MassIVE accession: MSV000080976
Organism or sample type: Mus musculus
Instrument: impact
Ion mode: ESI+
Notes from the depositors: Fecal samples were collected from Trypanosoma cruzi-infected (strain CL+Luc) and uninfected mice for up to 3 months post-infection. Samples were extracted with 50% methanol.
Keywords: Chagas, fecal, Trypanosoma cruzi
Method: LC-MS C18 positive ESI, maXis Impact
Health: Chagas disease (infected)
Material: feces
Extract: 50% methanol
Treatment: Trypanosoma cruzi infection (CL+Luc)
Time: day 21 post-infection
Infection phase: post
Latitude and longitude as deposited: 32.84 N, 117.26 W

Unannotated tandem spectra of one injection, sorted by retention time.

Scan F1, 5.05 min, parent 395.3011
377.282 100
330.246 99
359.272 88
245.193 64
163.079 59
147.085 56
273.189 55
360.257 51
175.080 51
151.080 51
175.115 41
159.120 37
227.182 37
356.269 34
135.084 34
147.121 33
119.091 31
255.178 30

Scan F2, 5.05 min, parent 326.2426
86.102 100
324.235 83
133.106 69
132.106 60
149.137 38
135.120 36
107.090 32
177.132 30
159.121 28
151.116 26
93.076 22
131.090 21
105.075 18
117.075 17
91.059 17
79.060 14
135.085 12
81.076 11

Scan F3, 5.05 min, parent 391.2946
355.266 100
159.121 53
161.137 35
147.121 33
135.121 24
356.269 23
173.137 20
133.105 20
145.106 18
199.152 18
337.255 18
213.167 17
121.106 14
149.137 13
195.142 13
119.090 13
109.106 12
185.136 12

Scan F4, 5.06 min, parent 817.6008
355.266 100
373.276 67
356.269 27
374.280 20
337.255 10
159.121 4
391.287 4
357.272 4
338.259 3
313.219 3
375.282 2
343.266 2
161.137 2
319.245 2

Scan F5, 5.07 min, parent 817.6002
355.266 100
373.276 65
356.269 27
374.280 19
337.255 10
159.121 5
391.287 3
357.272 3
338.259 3
313.219 2
161.137 2
375.282 2
319.245 2
343.265 2

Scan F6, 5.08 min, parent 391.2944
355.266 100
159.121 58
147.121 35
161.137 35
337.256 27
356.269 26
135.121 26
133.106 25
173.137 23
213.168 19
145.105 19
199.152 19
119.090 15
185.136 15
177.132 15
121.106 14
105.075 13
149.137 13

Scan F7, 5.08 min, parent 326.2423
324.235 100
86.102 25
133.106 18
132.105 14
149.137 12
135.123 12
93.075 12
151.115 12
107.091 8
159.120 8
177.132 7
326.241 7
252.138 6
135.084 6
105.075 6
131.092 5
109.070 5
95.092 5

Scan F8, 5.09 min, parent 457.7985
389.253 100
149.101 70
131.077 14
189.131 12
147.121 11
121.105 11
159.122 11
355.269 9
447.243 8
455.223 8
199.152 8
105.074 8
133.106 8
161.135 8
109.107 8
119.089 7
173.138 7
409.182 7

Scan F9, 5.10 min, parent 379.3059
344.261 100
361.288 100
147.085 42
273.188 40
245.193 38
163.080 35
175.079 34
151.080 27
175.116 23
161.100 22
255.178 21
345.265 19
362.290 19
203.111 19
227.182 18
135.085 15
290.214 15
185.100 14

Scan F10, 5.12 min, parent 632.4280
355.266 100
465.252 55
373.277 45
447.244 39
131.075 32
356.269 30
466.257 21
299.141 17
374.279 16
361.290 14
483.265 13
429.229 12
337.254 12
565.360 12
448.246 11
463.240 10
159.122 10
481.251 8

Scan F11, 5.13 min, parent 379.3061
344.261 100
361.288 99
147.085 48
163.080 43
245.193 41
175.080 40
273.188 39
151.080 31
175.116 26
161.100 24
255.178 22
345.264 20
227.183 19
203.110 19
362.290 19
185.100 17
135.085 17
81.075 16

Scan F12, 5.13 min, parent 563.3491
438.324 100
126.026 38
439.327 31
277.219 30
437.339 18
85.034 15
144.107 13
379.250 8
402.233 8
121.106 8
135.121 8
384.223 7
361.241 6
278.223 6
259.209 6
162.117 5
440.331 5
149.137 3

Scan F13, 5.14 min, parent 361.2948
341.250 100
171.121 51
344.261 46
163.079 39
213.168 36
131.089 31
159.121 29
281.229 29
199.152 26
135.085 26
157.104 25
273.189 25
342.254 25
185.135 24
175.116 23
109.106 23
161.101 22
145.105 21

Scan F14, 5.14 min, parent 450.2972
355.265 100
445.227 84
447.244 82
159.122 41
429.236 38
427.219 28
85.034 28
147.120 24
356.270 24
446.232 22
161.137 22
373.275 22
119.091 21
145.105 21
448.244 21
199.151 19
133.104 19
353.248 18

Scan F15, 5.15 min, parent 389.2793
353.250 100
335.240 78
159.121 39
355.265 37
371.260 28
145.105 27
133.106 27
245.157 26
157.105 26
147.121 25
227.146 25
317.229 24
199.152 23
354.254 23
197.136 22
225.168 21
175.115 21
185.136 20

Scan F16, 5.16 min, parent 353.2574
143.090 100
145.105 99
235.151 85
157.106 84
185.136 82
245.157 81
271.172 77
209.136 75
297.188 74
253.162 68
183.120 64
225.167 63
227.146 57
199.152 52
317.229 50
171.121 49
169.105 49
335.240 47

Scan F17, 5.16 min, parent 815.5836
353.250 100
355.266 80
373.276 59
371.261 56
389.271 47
354.254 27
335.240 23
356.269 20
374.279 16
372.265 15
271.173 14
390.274 13
407.281 12
245.157 10
337.255 9
336.243 6
391.284 5
317.229 5

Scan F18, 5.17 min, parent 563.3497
438.324 100
126.026 44
277.219 36
439.327 34
437.340 20
144.107 15
85.033 15
379.250 12
561.331 10
121.105 10
135.121 9
402.234 9
384.223 8
361.240 7
278.227 7
259.210 6
162.117 5
107.092 5

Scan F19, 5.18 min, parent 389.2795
353.250 100
335.240 70
159.121 45
355.265 40
133.106 37
371.262 35
145.105 35
147.121 29
199.152 28
157.105 27
197.137 26
245.157 25
185.137 24
317.230 24
95.090 24
227.147 23
225.167 23
211.152 22

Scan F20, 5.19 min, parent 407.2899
353.250 100
213.168 51
307.245 49
243.142 41
371.260 35
335.240 32
354.253 26
199.153 22
145.106 21
197.137 21
325.256 20
227.147 19
147.121 19
159.121 17
245.156 16
157.105 15
231.177 14
308.249 13

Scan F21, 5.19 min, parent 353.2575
145.105 100
157.105 70
159.121 68
235.152 60
143.090 55
185.136 53
209.137 52
183.121 50
271.172 49
225.167 46
199.151 45
171.121 40
297.187 39
245.157 39
147.121 36
285.186 32
169.106 31
161.137 30

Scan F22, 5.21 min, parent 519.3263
447.295 100
448.298 26
449.302 4

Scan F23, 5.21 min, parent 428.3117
85.034 100
249.189 96
121.106 43
137.101 39
133.106 35
144.106 31
147.122 27
213.168 25
231.179 24
135.121 24
351.218 23
353.249 19
333.209 19
149.100 18
145.107 18
250.192 18
151.117 16
107.090 15

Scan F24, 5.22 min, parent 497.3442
131.075 100
149.101 26
103.081 23
189.131 12
132.079 7
117.096 5
466.317 5
464.282 4
465.253 4
447.247 3
203.148 3
175.138 3
135.120 3
175.116 3
355.264 2
150.104 2
190.135 2
109.107 2

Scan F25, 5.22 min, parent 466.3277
305.214 100
123.049 97
447.243 84
85.034 50
306.217 24
407.245 23
355.266 22
277.220 20
429.233 18
448.249 18
446.282 15
144.106 13
159.122 10
408.250 8
163.079 8
437.276 7
95.091 6
124.052 6

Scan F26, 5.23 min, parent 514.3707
447.295 100
131.075 72
103.080 15
259.185 12
132.078 6
189.117 5
117.096 5
287.179 3
175.137 3
112.117 3
146.101 3
260.189 2

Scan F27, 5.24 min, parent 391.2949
355.266 100
159.121 70
133.106 32
337.255 29
356.269 26
147.121 26
161.136 26
145.106 24
135.121 21
199.152 20
105.075 20
173.137 19
373.276 17
213.167 17
121.106 15
107.091 14
131.090 14
119.090 13

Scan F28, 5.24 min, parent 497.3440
131.074 100
103.080 26
149.100 18
189.129 7
132.078 7
117.096 5
150.103 4
175.138 4
466.320 3
85.070 3
465.253 3
59.056 3
464.281 3
447.241 2
104.084 2

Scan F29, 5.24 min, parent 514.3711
447.295 100
131.075 70
259.184 27
103.081 12
287.179 10
112.117 7
132.078 6
189.116 4
260.186 4
117.095 4
146.100 4
116.076 2

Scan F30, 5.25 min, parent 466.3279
447.244 100
123.049 54
305.214 48
355.266 37
85.034 30
429.233 27
446.281 20
448.249 20
306.217 17
159.120 17
437.278 11
277.221 11
407.247 10
373.276 9
144.106 9
145.106 8
446.785 8
135.122 7
